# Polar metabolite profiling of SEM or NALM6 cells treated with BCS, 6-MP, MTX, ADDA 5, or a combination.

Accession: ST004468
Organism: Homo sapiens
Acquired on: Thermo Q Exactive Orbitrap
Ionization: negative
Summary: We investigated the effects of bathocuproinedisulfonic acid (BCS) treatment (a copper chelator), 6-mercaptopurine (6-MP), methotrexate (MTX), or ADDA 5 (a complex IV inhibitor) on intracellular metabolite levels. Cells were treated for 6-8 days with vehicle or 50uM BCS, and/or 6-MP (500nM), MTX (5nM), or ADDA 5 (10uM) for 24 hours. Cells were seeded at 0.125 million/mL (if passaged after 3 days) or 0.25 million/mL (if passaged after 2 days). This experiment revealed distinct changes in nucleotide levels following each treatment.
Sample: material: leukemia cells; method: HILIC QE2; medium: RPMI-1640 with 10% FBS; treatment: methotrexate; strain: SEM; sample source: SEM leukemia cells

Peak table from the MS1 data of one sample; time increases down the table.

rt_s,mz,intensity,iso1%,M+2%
112,110.026,6.9e5,-,-
112,336.021,6.9e5,-,-
112,86.025,6.7e5,-,-
112,149.048,6.7e5,-,-
112,164.048,6.6e5,-,-
112,88.004,6.3e5,-,-
112,112.042,6.0e5,-,-
112,312.291,6.0e5,-,-
112,87.009,5.9e5,-,-
112,139.053,5.8e5,-,-
112,138.069,5.8e5,-,-
112,96.970,5.3e5,-,-
112,171.069,5.3e5,-,-
112,107.045,5.2e5,-,-
112,108.058,5.1e5,-,-
112,94.030,5.1e5,-,-
112,153.032,5.1e5,-,-
112,90.010,5.0e5,-,-
112,189.079,5.0e5,-,-
112,284.260,4.7e5,-,-
112,135.069,4.5e5,-,-
112,126.021,4.5e5,-,-
112,297.153,4.3e5,-,-
112,74.025,4.2e5,-,-
112,178.063,4.2e5,-,-
112,146.037,3.9e5,-,-
112,339.200,3.8e5,-,-
112,120.022,3.8e5,-,-
112,149.037,3.7e5,-,-
112,93.009,3.6e5,-,-
112,112.006,3.3e5,-,-
112,96.057,3.2e5,-,-
112,434.309,3.1e5,-,-
112,722.516,3.1e5,-,-
112,129.032,3.1e5,-,-
112,113.001,3.0e5,-,-
112,268.983,3.0e5,-,-
112,103.004,3.0e5,-,-
112,97.004,2.9e5,-,-
112,124.017,2.9e5,-,-
112,229.017,2.9e5,-,-
112,186.079,2.8e5,-,-
112,226.030,2.8e5,-,-
112,100.040,2.8e5,-,-
112,160.064,2.8e5,-,-
112,173.048,2.7e5,-,-
112,626.274,2.5e5,-,-
112,214.074,2.5e5,-,-
112,282.280,2.5e5,-,-
112,174.068,2.4e5,-,-
112,84.009,2.4e5,-,-
112,146.074,2.2e5,-,-
112,328.286,2.2e5,-,-
112,173.084,2.0e5,-,-
112,165.079,2.0e5,-,-
112,101.025,2.0e5,-,-
113,560.056,2.6e5,-,-
113,545.056,2.4e5,-,-
114,379.209,2.3e5,-,-
115,276.988,2.0e6,13,-
115,275.980,1.8e6,-,-
115,180.014,1.7e6,-,-
115,260.993,1.6e6,11,-
115,378.987,1.4e6,-,-
115,259.984,1.0e6,-,-
115,224.003,9.9e5,-,-
115,168.967,7.8e5,-,-
115,227.202,6.4e5,20,-
115,447.135,5.7e5,-,-
115,379.201,5.0e5,22,-
115,422.973,4.9e5,-,-
115,269.249,4.5e5,19,-
115,241.218,4.5e5,26,-
115,334.002,4.3e5,-,-
115,366.982,4.2e5,-,-
115,336.013,3.3e5,-,-
115,154.998,3.1e5,-,-
115,225.011,2.9e5,-,-
115,378.967,2.5e5,-,-
115,266.032,2.5e5,-,-
115,230.995,2.3e5,-,-
116,281.249,5.4e5,-,-
116,381.012,1.7e6,-,-
116,185.970,5.1e5,-,-
116,151.982,3.8e5,-,-
116,321.002,2.3e5,-,-
116,843.564,2.1e5,-,-
118,279.160,7.2e5,16,-
118,248.080,5.4e5,-,-
118,391.024,4.7e5,-,-
118,228.022,4.0e5,-,-
118,108.005,3.9e5,-,-
118,318.998,3.5e5,-,-
118,269.139,3.0e5,-,-
118,438.991,3.0e5,-,-
118,152.986,2.9e5,-,-
118,423.225,2.5e5,-,-
118,410.001,2.4e5,-,-
118,229.017,2.2e5,-,-
118,105.752,2.0e5,-,-
119,309.171,2.7e6,20,-
119,454.969,2.4e6,17,-
119,274.003,2.2e6,-,-
119,265.029,2.0e6,-,-
119,374.246,1.8e6,24,-
119,408.981,1.0e6,18,40
119,528.273,7.5e5,31,-
119,420.034,5.7e5,25,-
119,305.019,5.3e5,-,-
119,290.990,4.8e5,-,-
119,394.007,4.7e5,-,-
119,337.013,4.6e5,20,-
119,363.979,4.1e5,-,-
119,277.181,3.7e5,-,-
119,382.997,3.3e5,-,-
119,379.983,3.2e5,-,-
119,341.061,3.1e5,-,-
119,422.764,2.9e5,-,-
119,316.011,2.6e5,-,-
119,257.990,2.6e5,-,-
119,239.130,2.4e5,-,-
119,599.067,2.3e5,-,-
119,388.062,2.2e5,-,-
119,278.983,2.1e5,-,-
119,269.212,2.1e5,-,-
119,262.988,2.0e5,-,-
119,698.561,2.0e5,41,-
119,135.031,5.0e5,-,-
120,583.072,2.2e5,40,-
121,91.030,2.2e6,-,-
121,132.058,2.0e6,-,-
121,148.053,1.7e6,-,-
121,107.037,1.7e6,-,-
121,120.058,1.5e6,-,-
121,121.053,1.5e6,-,-
121,124.053,1.4e6,-,-
121,163.064,1.3e6,-,-
121,145.053,1.3e6,-,-
121,130.042,1.3e6,-,-
121,122.037,1.2e6,-,-
121,257.982,1.1e6,14,-
121,118.043,1.0e6,-,-
121,133.053,1.0e6,-,-
121,81.046,1.0e6,-,-
121,150.069,8.6e5,-,-
121,125.037,7.8e5,-,-
121,111.021,7.4e5,-,-
121,147.069,7.2e5,-,-
121,85.004,7.1e5,-,-
121,162.069,7.0e5,-,-
121,159.069,6.9e5,-,-
121,175.064,6.9e5,-,-
121,82.030,6.7e5,-,-
121,107.026,6.6e5,-,-
121,97.041,5.6e5,-,-
121,213.982,5.3e5,-,-
121,149.048,5.2e5,-,-
121,138.069,4.9e5,-,-
121,160.053,4.8e5,-,-
121,161.048,4.4e5,-,-
121,108.021,4.4e5,-,-
121,144.058,4.3e5,-,-
121,120.022,4.3e5,-,-
121,166.063,4.2e5,-,-
121,164.048,4.2e5,-,-
121,152.048,4.0e5,-,-
121,146.074,3.8e5,-,-
121,172.064,3.4e5,-,-
121,114.021,3.3e5,-,-
121,138.032,3.3e5,-,-
121,173.048,3.0e5,-,-
121,127.053,2.9e5,-,-
121,134.074,2.8e5,-,-
121,126.032,2.8e5,-,-
121,96.057,2.8e5,-,-
121,191.059,2.6e5,-,-
121,228.089,2.2e5,-,-
121,217.074,2.0e5,-,-
122,169.993,2.3e6,-,-
122,171.140,1.6e6,-,-
122,258.008,1.4e6,14,-
122,820.574,1.2e6,51,-
122,456.974,1.1e6,17,32
122,131.038,1.1e6,-,-
122,210.042,1.1e6,-,-
122,124.000,1.1e6,-,-
122,171.069,1.1e6,-,-
122,157.053,9.6e5,-,-
122,199.171,8.0e5,-,-
122,766.545,7.3e5,52,-
122,846.592,7.3e5,47,-
122,349.978,6.5e5,-,-
122,792.543,6.5e5,35,-
122,212.003,5.8e5,-,-
122,870.591,5.4e5,-,-
122,189.079,5.4e5,-,-
122,868.576,5.3e5,47,-
122,122.992,5.0e5,-,-
122,177.079,4.7e5,-,-
122,393.023,4.7e5,-,-
